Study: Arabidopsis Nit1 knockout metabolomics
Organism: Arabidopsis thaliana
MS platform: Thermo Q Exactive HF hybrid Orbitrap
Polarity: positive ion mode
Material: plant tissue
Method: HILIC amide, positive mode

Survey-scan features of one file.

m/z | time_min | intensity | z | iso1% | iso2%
270.9458 | 9.83 | 1.1e6 | 1 | 12 | -
193.0628 | 9.83 | 1.1e6 | - | - | -
329.9825 | 9.83 | 1.0e6 | - | - | -
164.0671 | 9.83 | 9.8e5 | - | - | -
241.0160 | 9.83 | 9.6e5 | - | - | -
66.2525 | 9.83 | 9.4e5 | - | - | -
357.0435 | 9.83 | 8.0e5 | - | - | -
359.9753 | 9.83 | 7.7e5 | - | - | -
384.9265 | 9.83 | 6.6e5 | - | - | -
94.5437 | 9.83 | 6.3e5 | - | - | -
524.9040 | 9.83 | 6.3e5 | - | - | -
66.2536 | 9.83 | 6.2e5 | - | - | -
95.5457 | 9.83 | 5.8e5 | - | - | -
356.9816 | 9.84 | 4.9e6 | - | - | -
380.9936 | 9.84 | 3.7e6 | 1 | 29 | 13
584.8931 | 9.84 | 1.0e6 | - | - | -
468.9144 | 9.84 | 9.8e5 | - | - | -
471.0242 | 9.84 | 9.7e5 | - | - | -
497.9100 | 9.84 | 8.5e5 | - | - | -
102.1279 | 9.84 | 8.5e5 | - | - | -
453.9488 | 9.84 | 8.1e5 | - | - | -
515.9209 | 9.84 | 7.5e5 | - | - | -
139.5274 | 9.84 | 7.0e5 | - | - | -
499.9083 | 9.84 | 5.9e5 | - | - | -
82.0139 | 9.85 | 3.7e6 | - | - | -
83.5360 | 9.85 | 3.1e6 | - | - | -
314.9539 | 9.85 | 2.7e6 | - | - | -
182.9627 | 9.85 | 2.6e6 | - | - | -
410.9238 | 9.85 | 1.9e6 | - | - | -
296.9432 | 9.85 | 1.6e6 | - | - | -
358.9789 | 9.85 | 1.4e6 | - | - | -
315.9547 | 9.85 | 1.3e6 | - | - | -
412.9213 | 9.85 | 1.2e6 | - | - | -
340.9682 | 9.85 | 1.2e6 | - | - | -
316.9511 | 9.85 | 1.1e6 | 1 | 32 | -
245.9951 | 9.85 | 9.8e5 | - | - | -
428.9345 | 9.85 | 9.5e5 | - | - | -
62.0240 | 9.85 | 9.5e5 | - | - | -
84.0115 | 9.85 | 8.6e5 | - | - | -
111.0060 | 9.85 | 8.3e5 | - | - | -
334.9618 | 9.85 | 7.9e5 | - | - | -
333.9655 | 9.85 | 7.5e5 | - | - | -
148.0276 | 9.85 | 7.3e5 | - | - | -
219.9848 | 9.85 | 7.1e5 | - | - | -
297.9446 | 9.85 | 6.9e5 | - | - | -
183.9638 | 9.85 | 6.4e5 | - | - | -
68.9824 | 9.86 | 1.8e6 | - | - | -
332.9644 | 9.86 | 1.6e6 | - | - | -
114.0038 | 9.86 | 1.5e6 | - | - | -
323.0916 | 9.86 | 1.2e6 | - | - | -
71.0293 | 9.86 | 1.1e6 | - | - | -
92.0429 | 9.86 | 7.7e5 | - | - | -
220.9815 | 9.86 | 6.6e5 | - | - | -
298.9410 | 9.86 | 6.5e5 | - | - | -
86.9928 | 9.86 | 1.4e6 | 1 | 9 | -
184.9604 | 9.86 | 8.0e5 | - | - | -
83.0147 | 9.86 | 5.4e5 | - | - | -
200.9733 | 9.87 | 3.6e6 | 1 | 24 | 30
218.9840 | 9.87 | 2.0e6 | - | - | -
92.5413 | 9.87 | 7.3e5 | - | - | -
132.0143 | 9.87 | 6.8e5 | - | - | -
146.0301 | 9.88 | 3.7e6 | - | - | -
430.9324 | 9.88 | 6.1e5 | - | - | -
216.0956 | 9.88 | 5.6e5 | - | - | -
147.0307 | 9.90 | 5.8e5 | - | - | -
88.0758 | 9.93 | 5.1e6 | - | - | -
168.0257 | 9.93 | 7.7e5 | - | - | -
214.1020 | 9.94 | 6.8e5 | - | - | -
217.2026 | 9.94 | 6.7e5 | - | - | -
72.0808 | 9.95 | 3.5e6 | - | - | -
147.1623 | 9.95 | 2.9e6 | - | - | -
146.1570 | 9.95 | 5.1e6 | - | - | -
203.2234 | 9.96 | 1.7e6 | - | - | -
153.0397 | 9.97 | 1.5e6 | - | - | -
328.1209 | 9.97 | 7.8e5 | 1 | 27 | -
214.1403 | 9.98 | 4.9e6 | 1 | 10 | 17
130.1421 | 9.98 | 4.8e6 | - | - | -
84.0809 | 9.98 | 3.3e6 | - | - | -
144.0470 | 9.98 | 8.7e5 | - | - | -
118.0864 | 9.99 | 2.5e6 | - | - | -
75.0918 | 9.99 | 1.4e6 | - | - | -
148.3308 | 9.99 | 8.9e5 | - | - | -
146.6526 | 9.99 | 7.1e5 | - | - | -
145.6801 | 9.99 | 7.2e5 | - | - | -
130.1426 | 10.01 | 2.1e6 | - | - | -
326.1201 | 10.01 | 1.1e6 | - | - | -
214.1013 | 10.02 | 7.3e5 | - | - | -
88.0759 | 10.03 | 4.9e6 | - | - | -
72.0809 | 10.04 | 5.0e6 | - | - | -
118.0653 | 10.04 | 1.7e6 | - | - | -
88.0759 | 10.05 | 5.3e6 | - | - | -
84.0446 | 10.05 | 1.6e6 | - | - | -
148.0592 | 10.05 | 7.6e5 | - | - | -
214.0779 | 10.08 | 7.3e5 | - | - | -
118.0864 | 10.09 | 2.9e6 | - | - | -
77.0390 | 10.09 | 7.5e5 | - | - | -
216.0955 | 10.10 | 5.7e5 | - | - | -
259.1479 | 10.10 | 5.4e5 | - | - | -
118.0864 | 10.11 | 2.9e6 | - | - | -
214.0804 | 10.11 | 7.8e5 | - | - | -
217.0891 | 10.11 | 6.3e5 | - | - | -
239.9670 | 10.12 | 1.7e6 | - | - | -
280.9937 | 10.12 | 9.0e5 | - | - | -
88.0234 | 10.12 | 7.6e5 | - | - | -
278.2078 | 10.13 | 1.2e6 | - | - | -
257.9776 | 10.13 | 9.7e5 | - | - | -
214.1021 | 10.13 | 7.8e5 | - | - | -
230.1180 | 10.13 | 7.7e5 | - | - | -
369.9249 | 10.13 | 6.7e5 | - | - | -
216.9510 | 10.13 | 5.7e5 | - | - | -
75.0919 | 10.14 | 7.7e5 | - | - | -
198.9403 | 10.14 | 6.2e5 | - | - | -
260.2086 | 10.14 | 6.1e5 | - | - | -
92.9498 | 10.14 | 5.5e5 | - | - | -
84.0809 | 10.14 | 2.2e6 | - | - | -
168.0104 | 10.14 | 1.3e6 | - | - | -
122.5473 | 10.14 | 9.2e5 | - | - | -
300.4102 | 10.14 | 8.3e5 | - | - | -
298.0425 | 10.14 | 8.1e5 | - | - | -
162.1603 | 10.14 | 7.1e5 | - | - | -
326.0571 | 10.14 | 6.8e5 | - | - | -
125.9951 | 10.14 | 5.6e5 | - | - | -
216.9141 | 10.15 | 1.3e6 | - | - | -
111.5410 | 10.15 | 1.2e6 | - | - | -
140.9180 | 10.15 | 1.1e6 | - | - | -
167.0048 | 10.15 | 1.1e6 | - | - | -
216.9221 | 10.15 | 1.0e6 | - | - | -
158.9280 | 10.15 | 8.4e5 | - | - | -
396.9043 | 10.15 | 7.6e5 | - | - | -
125.9599 | 10.15 | 6.8e5 | - | - | -
234.9329 | 10.15 | 6.0e5 | - | - | -
171.0057 | 10.15 | 3.5e6 | - | - | -
448.3790 | 10.15 | 2.3e6 | 1 | 8 | -
236.9215 | 10.15 | 1.8e6 | - | - | -
145.0005 | 10.15 | 1.5e6 | 1 | 19 | -
100.0330 | 10.15 | 1.3e6 | - | - | -
167.0065 | 10.15 | 9.6e5 | - | - | -
327.4263 | 10.15 | 9.5e5 | - | - | -
108.5365 | 10.15 | 9.3e5 | - | - | -
125.9788 | 10.15 | 9.0e5 | - | - | -
171.9920 | 10.15 | 6.3e5 | - | - | -
385.3964 | 10.15 | 6.3e5 | - | - | -
133.9764 | 10.15 | 5.5e5 | - | - | -
394.9079 | 10.16 | 5.2e6 | 2 | 24 | -
259.9376 | 10.16 | 4.4e6 | - | - | -
604.7922 | 10.16 | 3.5e6 | - | - | -
81.5207 | 10.16 | 2.8e6 | - | - | -
450.8816 | 10.16 | 2.8e6 | - | - | -
406.4161 | 10.16 | 2.8e6 | - | - | -
374.3946 | 10.16 | 2.6e6 | - | - | -
125.9914 | 10.16 | 2.4e6 | - | - | -
459.8869 | 10.16 | 2.3e6 | 1 | 21 | 18
389.8956 | 10.16 | 2.1e6 | - | - | -
127.9825 | 10.16 | 2.0e6 | - | - | -
277.9481 | 10.16 | 1.9e6 | - | - | -
339.0692 | 10.16 | 1.7e6 | - | - | -
645.8184 | 10.16 | 1.6e6 | - | - | -
257.9489 | 10.16 | 1.5e6 | - | - | -
257.9406 | 10.16 | 1.4e6 | - | - | -
167.0213 | 10.16 | 1.3e6 | - | - | -
330.4307 | 10.16 | 1.3e6 | - | - | -
478.8272 | 10.16 | 1.3e6 | - | - | -
276.4579 | 10.16 | 1.2e6 | - | - | -
147.9898 | 10.16 | 1.2e6 | - | - | -
495.3476 | 10.16 | 1.1e6 | - | - | -
63.9847 | 10.16 | 1.0e6 | - | - | -
167.0198 | 10.16 | 9.9e5 | - | - | -
126.9836 | 10.16 | 9.2e5 | - | - | -
125.9613 | 10.16 | 8.1e5 | - | - | -
343.4334 | 10.16 | 7.9e5 | - | - | -
383.9015 | 10.16 | 7.5e5 | - | - | -
625.3058 | 10.16 | 7.5e5 | - | - | -
63.9858 | 10.16 | 7.4e5 | - | - | -
524.8656 | 10.16 | 6.7e5 | - | - | -
430.9224 | 10.16 | 5.9e5 | - | - | -
407.9060 | 10.16 | 5.8e5 | - | - | -
439.8752 | 10.16 | 5.6e5 | 2 | 89 | -
516.3616 | 10.16 | 5.6e5 | - | - | -
374.8962 | 10.16 | 5.5e5 | - | - | -
208.9761 | 10.16 | 5.5e5 | - | - | -
88.9528 | 10.17 | 4.6e6 | - | - | -
318.4208 | 10.17 | 4.4e6 | - | - | -
380.8973 | 10.17 | 4.0e6 | - | - | -
218.9109 | 10.17 | 3.5e6 | - | - | -
439.3737 | 10.17 | 2.7e6 | - | - | -
504.3531 | 10.17 | 1.6e6 | - | - | -
338.9342 | 10.17 | 1.5e6 | - | - | -
513.3578 | 10.17 | 1.2e6 | - | - | -
331.9253 | 10.17 | 1.1e6 | - | - | -
622.8027 | 10.17 | 1.1e6 | - | - | -
129.9815 | 10.17 | 1.0e6 | - | - | -
318.9224 | 10.17 | 8.0e5 | - | - | -
92.5224 | 10.17 | 7.2e5 | - | - | -
392.4052 | 10.17 | 5.5e5 | - | - | -
383.3999 | 10.18 | 4.6e6 | 1 | 5 | -
309.4156 | 10.18 | 1.5e6 | - | - | -
348.8690 | 10.18 | 1.2e6 | - | - | -
61.0076 | 10.18 | 1.2e6 | - | - | -
366.8795 | 10.18 | 1.1e6 | - | - | -
569.3317 | 10.18 | 9.6e5 | - | - | -
427.8659 | 10.18 | 6.9e5 | - | - | -
102.9704 | 10.18 | 4.8e6 | - | - | -
320.9235 | 10.18 | 2.3e6 | - | - | -
605.0099 | 10.18 | 1.2e6 | - | - | -
267.9280 | 10.18 | 1.1e6 | - | - | -
580.8398 | 10.18 | 9.6e5 | - | - | -
560.3263 | 10.18 | 9.1e5 | - | - | -
734.7501 | 10.18 | 7.1e5 | - | - | -
341.4369 | 10.19 | 4.6e6 | - | - | -
91.0277 | 10.19 | 1.7e6 | - | - | -
162.0076 | 10.19 | 1.7e6 | - | - | -
102.5357 | 10.19 | 1.5e6 | - | - | -
300.9641 | 10.19 | 1.5e6 | - | - | -
264.9499 | 10.19 | 1.4e6 | - | - | -
139.0181 | 10.19 | 1.4e6 | - | - | -
430.3679 | 10.19 | 1.4e6 | - | - | -
169.0091 | 10.19 | 1.2e6 | - | - | -
365.3890 | 10.19 | 1.2e6 | - | - | -
471.3950 | 10.19 | 1.1e6 | - | - | -
155.5050 | 10.19 | 1.0e6 | - | - | -
405.0101 | 10.19 | 9.8e5 | - | - | -
397.8860 | 10.19 | 9.7e5 | - | - | -
176.5540 | 10.19 | 8.4e5 | - | - | -
122.5474 | 10.19 | 7.5e5 | - | - | -
188.0620 | 10.19 | 7.4e5 | - | - | -
350.4424 | 10.19 | 6.9e5 | - | - | -
255.9288 | 10.19 | 6.8e5 | - | - | -
275.9512 | 10.19 | 6.7e5 | - | - | -
341.9384 | 10.19 | 5.8e5 | - | - | -
521.8168 | 10.19 | 5.5e5 | - | - | -
177.9484 | 10.19 | 2.9e6 | - | - | -
348.9334 | 10.19 | 2.8e6 | - | - | -
236.9857 | 10.19 | 2.5e6 | - | - | -
325.9172 | 10.19 | 2.4e6 | - | - | -
195.9591 | 10.19 | 2.3e6 | - | - | -
307.9065 | 10.19 | 1.6e6 | - | - | -
260.0018 | 10.19 | 1.5e6 | - | - | -
276.9335 | 10.19 | 1.3e6 | - | - | -
391.8592 | 10.19 | 1.2e6 | - | - | -
409.8695 | 10.19 | 1.1e6 | - | - | -
353.4205 | 10.19 | 1.0e6 | - | - | -
341.9126 | 10.19 | 9.8e5 | - | - | -
97.0286 | 10.19 | 5.7e5 | - | - | -
432.8855 | 10.20 | 1.2e6 | - | - | -
350.8327 | 10.20 | 8.7e5 | - | - | -
302.9277 | 10.20 | 6.4e5 | - | - | -
316.0531 | 10.21 | 7.5e5 | - | - | -
142.9767 | 10.23 | 8.6e5 | - | - | -
125.9920 | 10.24 | 1.5e6 | - | - | -
125.9932 | 10.24 | 1.1e6 | - | - | -
125.9946 | 10.24 | 6.7e5 | - | - | -
61.0076 | 10.24 | 5.5e5 | - | - | -
214.1012 | 10.25 | 7.9e5 | - | - | -
86.9559 | 10.26 | 7.8e5 | - | - | -
184.0033 | 10.27 | 8.3e5 | - | - | -
79.0213 | 10.27 | 5.6e5 | - | - | -
126.9898 | 10.29 | 5.3e6 | - | - | -
77.0389 | 10.30 | 5.6e5 | - | - | -
118.0864 | 10.31 | 2.3e6 | - | - | -
79.0214 | 10.31 | 6.5e5 | - | - | -
146.1583 | 10.31 | 1.0e6 | - | - | -
118.0653 | 10.32 | 1.8e6 | - | - | -
131.1293 | 10.32 | 5.9e5 | - | - | -
88.0759 | 10.34 | 5.0e6 | - | - | -
74.0966 | 10.34 | 2.3e6 | - | - | -
214.1006 | 10.35 | 9.2e5 | - | - | -
77.0389 | 10.35 | 7.0e5 | - | - | -
128.0194 | 10.36 | 9.2e5 | - | - | -
112.1124 | 10.36 | 2.7e6 | - | - | -
184.0736 | 10.36 | 1.1e6 | - | - | -
88.0759 | 10.37 | 5.2e6 | - | - | -
146.1722 | 10.37 | 9.8e5 | - | - | -
146.1587 | 10.38 | 1.1e6 | - | - | -
204.2267 | 10.39 | 6.7e5 | - | - | -
77.0390 | 10.40 | 6.8e5 | - | - | -
118.0866 | 10.42 | 2.8e6 | - | - | -
146.1590 | 10.42 | 8.6e5 | - | - | -
208.0397 | 10.42 | 1.2e6 | - | - | -
102.0340 | 10.42 | 7.8e5 | - | - | -
84.0446 | 10.43 | 1.4e6 | - | - | -
112.1122 | 10.45 | 3.4e6 | - | - | -
98.0602 | 10.45 | 5.5e5 | - | - | -
90.0551 | 10.45 | 6.6e5 | - | - | -
74.0966 | 10.54 | 2.2e6 | - | - | -
112.1122 | 10.54 | 2.4e6 | - | - | -
118.0653 | 10.54 | 1.7e6 | - | - | -
84.0446 | 10.54 | 1.5e6 | - | - | -
123.0555 | 10.54 | 6.4e5 | - | - | -
118.0864 | 10.55 | 3.1e6 | - | - | -
74.0966 | 10.55 | 2.0e6 | - | - | -
214.1020 | 10.57 | 9.6e5 | - | - | -
77.0390 | 10.57 | 7.3e5 | 1 | 5 | -
74.0966 | 10.60 | 2.5e6 | 1 | 5 | -
74.0966 | 10.65 | 2.3e6 | - | - | -
84.0446 | 10.65 | 1.5e6 | - | - | -
61.0400 | 10.65 | 1.4e6 | - | - | -
102.0551 | 10.65 | 1.0e6 | - | - | -
116.0708 | 10.66 | 5.6e5 | - | - | -
118.0864 | 10.66 | 3.3e6 | - | - | -
74.0966 | 10.66 | 2.3e6 | - | - | -
118.0653 | 10.69 | 1.6e6 | - | - | -
84.0446 | 10.70 | 1.4e6 | - | - | -
72.0810 | 10.70 | 1.3e6 | - | - | -
118.0864 | 10.73 | 3.1e6 | - | - | -
84.9599 | 10.76 | 4.1e6 | - | - | -
72.0809 | 10.76 | 1.1e6 | - | - | -
118.0653 | 10.78 | 1.6e6 | - | - | -
61.0400 | 10.82 | 1.4e6 | - | - | -
74.0966 | 10.82 | 2.2e6 | - | - | -
84.0446 | 10.82 | 1.6e6 | - | - | -
84.9598 | 10.84 | 3.2e6 | - | - | -
130.0501 | 10.86 | 2.2e6 | - | - | -
84.9598 | 10.87 | 2.6e6 | - | - | -
129.1388 | 10.88 | 2.5e6 | - | - | -
118.0653 | 10.89 | 1.7e6 | - | - | -
102.0551 | 10.89 | 9.6e5 | - | - | -
214.0804 | 10.90 | 8.3e5 | - | - | -
84.9599 | 10.92 | 3.0e6 | - | - | -
163.1331 | 10.92 | 2.4e6 | - | - | -
236.0743 | 10.92 | 8.6e5 | - | - | -
77.0390 | 10.92 | 7.2e5 | - | - | -
74.0966 | 10.93 | 2.6e6 | - | - | -
129.1388 | 10.93 | 2.3e6 | - | - | -
125.9865 | 10.97 | 5.0e6 | - | - | -
129.1388 | 10.97 | 2.0e6 | - | - | -
118.0864 | 10.99 | 3.3e6 | - | - | -
214.0777 | 10.99 | 9.5e5 | - | - | -
84.9598 | 11.01 | 2.1e6 | - | - | -
74.0966 | 11.03 | 2.0e6 | - | - | -
90.0551 | 11.03 | 5.6e5 | - | - | -
118.0864 | 11.04 | 3.5e6 | - | - | -
130.0501 | 11.04 | 2.3e6 | - | - | -
84.0446 | 11.04 | 1.7e6 | - | - | -
102.0551 | 11.04 | 1.1e6 | - | - | -
61.0400 | 11.05 | 1.6e6 | - | - | -
118.0653 | 11.06 | 1.5e6 | - | - | -
141.0006 | 11.08 | 2.3e6 | - | - | -
74.0966 | 11.08 | 1.8e6 | - | - | -
77.0390 | 11.08 | 7.8e5 | - | - | -
84.9598 | 11.09 | 2.0e6 | - | - | -
118.0653 | 11.11 | 1.5e6 | - | - | -
118.0864 | 11.12 | 3.3e6 | - | - | -
61.0400 | 11.14 | 1.7e6 | - | - | -
72.0811 | 11.14 | 7.4e5 | - | - | -
74.0966 | 11.15 | 2.0e6 | - | - | -
214.0804 | 11.20 | 9.4e5 | - | - | -
74.0966 | 11.20 | 2.1e6 | - | - | -
118.0653 | 11.21 | 1.5e6 | - | - | -
79.0214 | 11.21 | 7.2e5 | - | - | -
84.9599 | 11.22 | 1.6e6 | - | - | -
129.1388 | 11.22 | 1.1e6 | - | - | -
61.0400 | 11.23 | 1.7e6 | - | - | -
84.0446 | 11.24 | 1.7e6 | - | - | -
102.0552 | 11.24 | 1.1e6 | - | - | -
77.0390 | 11.25 | 7.8e5 | - | - | -
61.0400 | 11.27 | 1.8e6 | - | - | -
102.0552 | 11.28 | 1.1e6 | - | - | -
84.9599 | 11.29 | 1.3e6 | - | - | -
61.0400 | 11.30 | 1.8e6 | - | - | -
74.0966 | 11.32 | 2.1e6 | - | - | -
118.0653 | 11.32 | 1.7e6 | - | - | -
90.0551 | 11.32 | 5.4e5 | - | - | -
102.0551 | 11.33 | 1.1e6 | - | - | -
79.0214 | 11.34 | 7.6e5 | - | - | -
74.0602 | 11.34 | 6.4e5 | - | - | -
118.0864 | 11.34 | 3.7e6 | - | - | -
61.0400 | 11.34 | 1.9e6 | - | - | -
214.0804 | 11.37 | 8.3e5 | - | - | -
118.0653 | 11.39 | 1.5e6 | - | - | -
118.0864 | 11.40 | 3.3e6 | - | - | -
74.0965 | 11.41 | 1.8e6 | - | - | -
214.1016 | 11.43 | 9.0e5 | - | - | -
84.9598 | 11.43 | 1.2e6 | - | - | -
118.0653 | 11.45 | 1.3e6 | - | - | -
61.0400 | 11.48 | 1.8e6 | - | - | -
102.0551 | 11.48 | 9.9e5 | - | - | -
74.0602 | 11.49 | 6.8e5 | - | - | -
132.0479 | 11.50 | 9.1e5 | 1 | 8 | -
118.0864 | 11.51 | 3.9e6 | 1 | 6 | -
130.0501 | 11.51 | 3.2e6 | - | - | -
84.0446 | 11.51 | 1.8e6 | - | - | -
202.1263 | 11.51 | 1.7e6 | - | - | -
129.1388 | 11.51 | 1.2e6 | - | - | -
102.0551 | 11.51 | 1.2e6 | 1 | 5 | -
191.1216 | 11.51 | 7.4e5 | 1 | 10 | -
79.0213 | 11.55 | 8.4e5 | - | - | -
129.1388 | 11.55 | 8.1e5 | - | - | -
259.1479 | 11.58 | 1.3e6 | - | - | -
214.1008 | 11.58 | 8.8e5 | - | - | -
141.9588 | 11.58 | 6.5e5 | - | - | -
61.0400 | 11.58 | 2.0e6 | - | - | -
118.0864 | 11.59 | 3.9e6 | - | - | -
74.0966 | 11.59 | 2.2e6 | - | - | -
118.0653 | 11.59 | 1.7e6 | - | - | -
79.0214 | 11.59 | 8.8e5 | - | - | -
148.0593 | 11.63 | 8.8e5 | - | - | -
203.2234 | 11.64 | 4.0e6 | - | - | -
182.9854 | 11.64 | 6.0e5 | - | - | -
61.0400 | 11.65 | 2.1e6 | - | - | -
102.0551 | 11.65 | 1.3e6 | - | - | -
